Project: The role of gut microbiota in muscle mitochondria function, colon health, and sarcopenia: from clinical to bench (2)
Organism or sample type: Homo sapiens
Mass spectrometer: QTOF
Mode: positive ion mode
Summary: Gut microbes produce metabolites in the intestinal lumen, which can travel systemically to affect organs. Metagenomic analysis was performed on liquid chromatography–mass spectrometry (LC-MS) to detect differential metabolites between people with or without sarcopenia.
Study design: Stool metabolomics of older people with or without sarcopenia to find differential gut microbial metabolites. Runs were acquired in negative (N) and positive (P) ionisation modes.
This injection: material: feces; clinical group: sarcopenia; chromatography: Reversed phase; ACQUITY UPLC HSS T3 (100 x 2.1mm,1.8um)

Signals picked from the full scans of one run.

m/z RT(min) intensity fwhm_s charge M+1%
216.102 2.31 7.2e2 4 - -
105.070 2.31 6.0e2 4 - -
86.061 2.31 5.4e2 3 - -
223.094 2.31 5.2e2 7 - -
254.139 2.31 5.1e2 3 - -
194.117 2.31 4.3e2 2 - -
87.044 2.31 4.0e2 6 - -
56.966 2.31 3.2e2 16 - -
122.096 2.31 3.2e2 2 - -
224.091 2.31 3.1e2 7 - -
221.128 2.31 2.9e2 7 - -
281.100 2.31 2.6e2 3 - -
214.051 2.32 9.7e2 3 - -
269.099 2.32 8.0e2 3 - -
132.048 2.32 5.7e2 2 - -
230.101 2.32 5.7e2 4 - -
274.201 2.32 5.3e2 3 - -
167.070 2.32 5.1e2 5 - -
385.111 2.32 4.9e2 7 - -
224.128 2.32 4.3e2 2 - -
307.175 2.32 4.1e2 2 - -
149.060 2.32 3.8e2 3 - -
251.090 2.33 7.9e2 4 - -
310.189 2.33 6.0e2 4 - -
257.149 2.33 4.7e2 4 - -
251.138 2.33 4.6e2 20 - -
213.116 2.33 3.6e2 2 - -
311.072 2.33 3.3e2 4 - -
336.151 2.33 2.9e2 6 - -
266.124 2.34 1.3e3 3 - -
342.155 2.34 7.2e2 5 - -
303.134 2.34 6.8e2 5 - -
197.092 2.34 5.5e2 2 - -
367.099 2.34 5.0e2 4 - -
203.139 2.34 4.6e2 4 - -
214.108 2.34 4.5e2 6 - -
467.201 2.34 4.4e2 3 - -
326.160 2.34 4.1e2 11 - -
296.113 2.34 3.6e2 15 - -
272.151 2.34 3.2e2 5 - -
240.087 2.34 3.0e2 3 - -
174.059 2.35 1.2e3 3 - -
323.160 2.35 1.0e3 6 - -
155.039 2.35 9.8e2 3 - -
199.096 2.35 5.1e2 13 - -
277.117 2.35 4.4e2 10 - -
250.117 2.35 4.2e2 5 - -
311.161 2.35 4.1e2 9 - -
240.124 2.35 3.9e2 9 - -
97.065 2.35 3.4e2 6 - -
218.139 2.36 1.4e3 3 - -
260.063 2.36 1.1e3 3 - -
150.083 2.36 6.1e2 3 - -
314.163 2.36 4.2e2 4 - -
324.157 2.36 3.6e2 3 - -
172.133 2.36 3.5e2 2 - -
252.122 2.36 3.1e2 4 - -
364.139 2.36 3.1e2 4 - -
283.118 2.36 3.0e2 3 - -
337.139 2.36 2.9e2 3 - -
164.123 2.36 2.8e2 2 - -
191.089 2.36 1.2e3 4 - -
209.123 2.36 7.7e2 3 - -
323.197 2.36 6.6e2 4 - -
242.053 2.36 6.5e2 4 - -
68.994 2.36 5.3e2 74 - -
199.144 2.36 4.3e2 3 - -
278.149 2.36 3.4e2 3 - -
387.206 2.37 4.4e2 2 - -
305.149 2.37 3.4e2 2 - -
455.115 2.37 3.0e2 2 - -
359.181 2.38 7.5e2 4 - -
300.157 2.38 5.8e2 4 - -
146.061 2.38 4.6e2 6 - -
133.086 2.38 3.7e2 2 - -
310.130 2.39 6.8e2 6 - -
256.175 2.39 5.0e2 2 - -
224.128 2.39 3.8e2 3 - -
297.142 2.39 2.8e2 9 - -
231.170 2.40 8.2e2 3 - -
310.128 2.40 6.2e2 5 - -
241.107 2.40 3.8e2 6 - -
218.081 2.40 3.3e2 2 - -
185.012 2.41 1.3e3 3 - -
234.116 2.41 1.3e3 5 - -
291.144 2.41 6.5e2 4 - -
259.997 2.41 4.5e2 2 - -
167.002 2.41 3.4e2 2 - -
255.120 2.41 3.3e2 4 - -
256.082 2.41 5.8e2 3 - -
196.060 2.42 7.3e2 3 - -
91.055 2.42 5.1e2 8 - -
209.128 2.42 4.8e2 4 - -
127.039 2.42 3.8e2 6 - -
281.149 2.42 3.2e2 7 - -
152.071 2.43 8.1e2 3 - -
317.206 2.43 8.0e2 4 - -
119.073 2.43 7.0e2 2 - -
311.073 2.43 6.3e2 2 - -
185.081 2.43 6.2e2 2 - -
118.066 2.43 5.0e2 3 - -
271.165 2.43 4.8e2 3 - -
231.085 2.43 4.5e2 2 - -
230.102 2.43 3.2e2 3 - -
214.108 2.43 3.2e2 3 - -
95.085 2.43 2.7e2 6 - -
279.134 2.44 7.9e2 6 - -
103.039 2.44 6.9e2 2 - -
293.184 2.44 6.5e2 2 - -
232.061 2.44 5.0e2 4 - -
211.059 2.44 4.3e2 3 - -
97.065 2.44 4.1e2 7 - -
382.149 2.44 4.1e2 5 - -
315.083 2.44 3.7e2 2 - -
225.074 2.44 3.3e2 4 - -
296.197 2.44 3.2e2 3 - -
123.080 2.44 2.9e2 8 - -
247.108 2.45 7.3e2 4 - -
206.117 2.45 3.5e2 4 - -
252.160 2.45 3.1e2 2 - -
126.022 2.46 7.1e2 5 - -
248.027 2.46 6.7e2 3 - -
253.070 2.46 5.5e2 3 - -
334.129 2.46 4.8e2 7 - -
289.052 2.46 3.8e2 2 - -
137.060 2.46 3.5e2 9 - -
257.058 2.46 3.2e2 2 - -
254.044 2.46 3.2e2 3 - -
309.037 2.46 1.2e3 3 - -
243.086 2.46 6.1e2 3 - -
288.159 2.46 5.1e2 3 - -
210.079 2.46 4.4e2 5 - -
307.166 2.46 2.9e2 5 - -
124.051 2.47 7.0e2 2 - -
122.965 2.47 6.1e2 88 - -
490.114 2.47 4.7e2 2 - -
353.171 2.47 3.8e2 5 - -
229.098 2.47 3.3e2 3 - -
279.040 2.47 3.0e2 2 - -
254.140 2.47 2.4e2 3 - -
268.165 2.48 9.8e2 3 - -
321.154 2.48 5.3e2 4 - -
290.147 2.48 5.2e2 2 - -
249.123 2.48 4.8e2 6 - -
201.075 2.48 3.1e2 2 - -
241.105 2.49 9.0e2 4 - -
144.048 2.49 7.8e2 3 - -
211.095 2.49 7.4e2 15 - -
216.123 2.49 6.5e2 3 - -
274.201 2.49 4.9e2 2 - -
277.118 2.49 3.1e2 4 - -
90.056 2.49 3.0e2 2 - -
148.112 2.49 3.0e2 3 - -
272.127 2.50 6.8e2 4 - -
336.155 2.50 4.9e2 3 - -
354.201 2.50 4.2e2 3 - -
187.180 2.50 3.6e2 3 - -
227.175 2.50 3.4e2 2 - -
285.181 2.50 3.2e2 4 - -
328.138 2.50 3.0e2 3 - -
79.055 2.50 2.9e2 6 - -
326.158 2.50 2.9e2 4 - -
385.110 2.51 5.2e2 2 - -
295.165 2.51 4.6e2 7 - -
183.101 2.51 4.5e2 33 - -
380.134 2.51 4.4e2 14 - -
311.160 2.51 3.5e2 4 - -
296.160 2.51 4.8e2 3 - -
393.191 2.51 4.0e2 2 - -
310.184 2.51 2.9e2 2 - -
260.066 2.52 1.3e3 3 - -
268.118 2.52 3.8e2 4 - -
195.064 2.52 2.9e2 4 - -
303.170 2.53 6.0e2 3 - -
185.012 2.53 6.0e2 2 - -
209.079 2.53 5.9e2 41 - -
283.175 2.53 5.0e2 2 - -
197.080 2.53 4.3e2 23 - -
253.071 2.53 3.7e2 2 - -
116.070 2.53 3.6e2 20 - -
324.146 2.53 3.5e2 10 - -
309.144 2.53 3.4e2 9 - -
210.113 2.53 2.6e2 3 - -
196.095 2.54 4.8e2 3 - -
212.101 2.54 4.2e2 2 - -
243.149 2.54 4.2e2 2 - -
229.154 2.54 3.9e2 6 - -
250.143 2.54 3.8e2 3 - -
167.069 2.54 3.0e2 4 - -
285.126 2.54 2.7e2 2 - -
239.089 2.55 4.9e2 36 - -
181.086 2.55 4.8e2 10 - -
81.034 2.55 4.3e2 77 - -
263.140 2.55 3.8e2 8 - -
93.070 2.55 3.7e2 3 - -
156.978 2.55 3.2e2 7 - -
190.050 2.55 9.7e2 4 - -
331.223 2.55 8.2e2 3 - -
265.155 2.55 7.7e2 4 - -
142.976 2.55 7.5e2 154 - -
